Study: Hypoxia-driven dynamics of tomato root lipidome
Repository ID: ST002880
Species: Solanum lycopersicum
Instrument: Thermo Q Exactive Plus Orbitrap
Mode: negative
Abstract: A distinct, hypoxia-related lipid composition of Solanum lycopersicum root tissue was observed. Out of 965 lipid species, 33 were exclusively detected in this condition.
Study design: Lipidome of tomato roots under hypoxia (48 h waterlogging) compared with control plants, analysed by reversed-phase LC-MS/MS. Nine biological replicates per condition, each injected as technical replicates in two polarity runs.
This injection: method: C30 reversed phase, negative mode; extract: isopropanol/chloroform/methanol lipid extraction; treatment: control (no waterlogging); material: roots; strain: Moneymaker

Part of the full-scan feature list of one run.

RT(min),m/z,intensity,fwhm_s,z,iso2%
2.63,663.284,7.7e4,35,1,-
2.66,467.205,2.4e5,26,-,-
2.66,344.079,1.4e5,26,1,-
2.66,433.226,1.4e5,24,1,-
2.66,548.301,1.1e5,43,-,-
2.66,112.981,1.1e5,53,-,-
2.68,485.216,1.7e5,32,1,-
2.71,163.112,1.9e5,26,-,-
2.71,367.228,1.9e5,13,1,-
2.71,352.996,1.3e5,24,1,-
2.71,505.301,1.2e5,14,-,-
2.71,353.433,7.9e4,11,-,-
2.74,269.212,2.3e5,16,1,-
2.74,243.196,1.2e5,31,-,-
2.74,468.208,9.7e4,14,-,-
2.76,490.294,8.3e4,26,-,-
2.79,170.832,2.7e5,13,-,-
2.79,163.896,1.3e5,24,-,-
2.82,483.274,5.6e5,31,1,-
2.82,488.194,5.5e5,39,1,10
2.82,319.231,2.1e5,30,-,-
2.84,583.279,3.6e5,19,1,-
2.84,445.178,3.1e5,24,1,-
2.84,147.920,2.5e5,117,-,-
2.84,115.916,1.0e5,37,-,-
2.87,133.922,6.9e5,32,-,-
2.87,481.250,2.0e5,24,1,-
2.87,115.924,1.5e5,66,-,-
2.87,443.349,1.5e5,11,-,-
2.87,561.328,1.4e5,16,1,-
2.87,328.099,1.2e5,19,-,-
2.87,379.228,1.1e5,27,-,-
2.87,144.928,9.2e4,13,-,-
2.87,618.280,7.7e4,18,-,-
2.87,256.906,7.5e4,58,-,-
2.90,344.093,6.3e5,19,1,-
2.90,131.060,5.9e5,18,1,-
2.90,299.096,4.2e5,19,-,-
2.90,411.254,3.5e5,19,1,-
2.90,146.921,2.9e5,107,-,-
2.90,377.191,2.7e5,16,-,-
2.90,480.273,2.3e5,14,1,-
2.90,102.931,1.8e5,55,-,-
2.90,162.025,1.6e5,18,-,-
2.90,491.168,1.6e5,13,1,-
2.90,343.185,1.4e5,13,-,-
2.90,629.269,1.3e5,11,-,-
2.90,359.180,1.3e5,18,-,-
2.90,464.136,1.2e5,10,-,-
2.90,466.109,1.1e5,14,1,-
2.90,193.997,1.0e5,13,-,-
2.90,383.223,9.7e4,32,-,-
2.90,381.085,9.7e4,18,-,-
2.90,509.285,8.7e4,40,-,-
2.92,166.981,7.9e5,40,-,-
2.92,666.229,7.7e5,11,-,-
2.92,194.924,7.3e5,602,-,-
2.92,440.093,7.2e5,14,1,14
2.92,117.918,6.3e5,104,-,-
2.92,518.183,6.2e5,11,1,-
2.92,114.933,5.0e5,157,-,-
2.92,417.229,4.7e5,11,1,-
2.92,328.004,2.3e5,13,-,-
2.92,166.978,2.0e5,27,-,-
2.92,337.217,1.9e5,14,1,-
2.92,578.347,1.8e5,29,1,-
2.92,146.927,1.8e5,373,-,-
2.92,559.301,1.5e5,16,1,-
2.92,394.887,1.5e5,11,3,-
2.92,115.915,1.5e5,66,-,-
2.92,599.174,1.2e5,10,-,-
2.92,599.274,1.2e5,13,1,-
2.92,112.980,1.1e5,24,-,-
2.92,501.100,1.1e5,16,-,-
2.92,178.977,1.1e5,64,-,-
2.92,520.199,1.0e5,11,-,-
2.92,390.020,9.7e4,10,-,-
2.92,395.259,9.0e4,11,-,-
2.92,479.158,8.9e4,32,-,-
2.92,129.935,8.8e4,19,-,-
2.92,165.971,8.3e4,22,-,-
2.92,300.104,8.3e4,19,-,-
2.92,364.099,7.8e4,18,-,-
2.92,577.347,7.6e4,34,-,-
2.95,585.305,3.8e5,14,1,-
2.95,147.055,2.2e5,13,-,-
2.95,650.252,1.3e5,14,1,-
2.95,666.060,1.2e5,16,-,-
2.95,667.063,8.8e4,13,-,-
2.98,522.207,8.4e4,11,-,-
2.98,700.385,7.7e4,27,-,-
2.98,541.980,7.6e4,18,-,-
3.00,130.928,3.6e5,236,-,-
3.00,634.257,3.4e5,13,1,-
3.00,667.232,3.3e5,11,1,-
3.00,325.059,2.6e5,14,-,-
3.00,431.238,2.3e5,16,1,-
3.00,441.258,2.2e5,19,1,-
3.00,517.253,2.1e5,29,-,-
3.00,480.309,1.4e5,26,-,-
3.00,151.004,1.3e5,34,-,-
3.00,483.265,1.2e5,30,-,-
3.00,547.300,1.1e5,18,-,-
3.00,297.186,1.1e5,13,-,-
3.00,491.274,1.0e5,16,-,-
3.00,602.119,9.9e4,10,-,-
3.00,527.328,9.4e4,22,-,-
3.00,330.950,9.2e4,14,-,-
3.00,463.164,9.1e4,16,-,-
3.00,492.975,8.4e4,10,-,-
3.00,459.257,8.3e4,24,-,-
3.00,396.885,8.1e4,10,-,-
3.00,298.978,7.8e4,10,-,-
3.00,378.194,7.7e4,18,-,-
3.00,627.283,7.7e4,13,-,-
3.00,608.172,7.6e4,10,-,-
3.03,173.925,6.7e5,75,-,-
3.03,458.274,1.6e5,11,-,-
3.03,390.286,1.6e5,18,-,-
3.03,613.268,1.5e5,13,1,-
3.03,567.350,9.5e4,29,-,-
3.03,168.977,9.4e4,26,-,-
3.03,513.044,8.2e4,21,-,-
3.06,299.259,3.7e5,19,1,-
3.06,699.381,2.1e5,27,-,-
3.06,174.925,8.8e4,61,-,-
3.08,401.200,7.8e4,27,-,-
3.11,807.403,1.4e5,11,1,-
3.14,453.254,6.8e5,21,1,-
3.14,112.981,1.0e5,22,-,-
3.14,365.270,1.0e5,22,-,-
3.14,518.256,7.7e4,19,-,-
3.16,513.332,9.3e4,22,-,-
3.22,381.232,7.0e5,13,1,-
3.22,391.271,2.3e5,26,-,-
3.22,470.224,1.7e5,26,-,-
3.22,300.205,1.1e5,16,-,-
3.25,615.251,3.1e5,18,1,-
3.25,515.211,1.8e5,22,1,-
3.25,661.241,1.2e5,13,-,-
3.25,428.130,1.1e5,18,-,-
3.30,133.922,7.0e5,61,-,-
3.30,345.208,1.3e5,11,-,-
3.30,115.879,1.3e5,59,-,-
3.30,370.109,1.1e5,19,-,-
3.30,112.981,9.8e4,16,-,-
3.30,158.981,9.5e4,35,-,-
3.30,158.909,9.1e4,24,-,-
3.33,368.281,4.7e5,22,-,-
3.33,356.231,3.6e5,24,-,-
3.33,299.202,3.5e5,19,-,-
3.33,497.289,3.2e5,32,1,-
3.33,655.437,2.6e5,16,1,-
3.33,566.346,2.4e5,27,-,-
3.33,572.384,2.1e5,26,-,-
3.33,539.295,1.4e5,27,1,-
3.33,432.297,1.3e5,24,-,-
3.33,447.132,1.1e5,16,-,-
3.33,517.296,9.5e4,37,-,-
3.33,325.111,8.3e4,21,-,-
3.35,399.127,3.8e5,18,1,-
3.35,557.285,1.7e5,32,1,-
3.35,607.283,1.1e5,29,-,-
3.35,653.273,8.5e4,26,1,-
3.38,409.227,3.2e5,21,1,-
3.38,473.283,2.1e5,14,1,-
3.38,112.980,1.3e5,42,-,-
3.38,112.946,1.0e5,10,-,-
3.38,482.258,9.1e4,13,-,-
3.38,397.242,7.9e4,27,-,-
3.41,403.240,1.6e5,22,-,-
3.41,158.980,9.0e4,29,-,-
3.43,478.294,2.8e5,24,1,-
3.43,519.312,1.3e5,19,1,-
3.43,494.187,9.1e4,13,-,-
3.43,358.109,7.7e4,16,-,-
3.43,373.196,7.7e4,30,-,-
3.46,425.258,6.4e5,10,1,-
3.46,469.221,6.3e5,22,-,-
3.46,484.332,3.3e5,22,-,-
3.46,488.194,2.3e5,13,-,-
3.46,257.212,1.6e5,34,-,-
3.46,507.305,1.5e5,24,1,-
3.46,535.173,1.2e5,24,1,-
3.46,550.227,1.2e5,26,-,-
3.46,500.151,9.0e4,24,-,-
3.46,370.203,8.5e4,11,-,-
3.46,647.226,7.5e4,14,-,-
3.49,545.284,3.4e5,14,1,-
3.49,219.281,2.8e5,11,-,-
3.49,206.972,1.9e5,143,-,-
3.49,119.923,9.3e4,53,-,-
3.49,650.219,8.2e4,16,-,-
3.51,118.923,6.7e5,135,-,-
3.51,591.291,1.7e5,11,1,-
3.51,667.232,1.2e5,19,-,-
3.51,112.998,1.2e5,11,-,-
3.51,205.035,1.2e5,8,-,-
3.51,233.066,1.1e5,13,-,-
3.51,534.214,1.0e5,11,-,-
